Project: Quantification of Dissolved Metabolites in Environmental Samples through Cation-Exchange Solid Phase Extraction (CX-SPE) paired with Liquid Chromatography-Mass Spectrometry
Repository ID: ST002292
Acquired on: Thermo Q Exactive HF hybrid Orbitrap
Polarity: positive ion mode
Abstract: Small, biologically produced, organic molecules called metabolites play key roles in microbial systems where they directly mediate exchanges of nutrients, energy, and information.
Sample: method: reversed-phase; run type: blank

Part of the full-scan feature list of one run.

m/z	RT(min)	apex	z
177.091	7.19	1.8e5	-
256.046	7.19	1.6e5	-
178.123	7.19	1.5e5	-
243.102	7.19	1.8e5	-
218.154	7.19	1.3e5	-
203.107	7.20	4.6e5	1
221.154	7.20	4.1e5	-
269.117	7.20	1.6e5	-
186.091	7.21	1.9e5	-
260.128	7.21	1.1e5	-
188.543	7.21	1.1e5	-
201.560	7.21	8.6e4	-
275.164	7.22	1.5e5	-
380.186	7.22	8.6e4	-
190.123	7.22	1.6e5	-
217.144	7.23	2.9e5	-
189.589	7.23	1.7e5	-
211.079	7.23	3.9e5	1
212.165	7.23	3.7e5	1
194.552	7.23	2.4e5	2
230.175	7.23	2.4e5	1
165.127	7.23	2.4e5	-
336.159	7.23	2.2e5	-
169.075	7.23	2.1e5	-
337.144	7.23	1.7e5	-
256.137	7.23	1.2e5	-
447.347	7.23	1.2e5	-
392.288	7.23	8.7e4	-
135.117	7.23	8.4e4	-
405.116	7.24	5.8e5	1
199.133	7.24	1.3e5	-
153.127	7.24	1.1e5	-
244.170	7.24	2.8e5	-
228.105	7.24	1.4e5	-
502.100	7.24	1.2e5	-
518.095	7.25	3.9e5	1
461.103	7.25	1.8e5	1
193.086	7.25	1.7e5	-
260.113	7.25	1.2e5	-
198.565	7.25	1.1e5	-
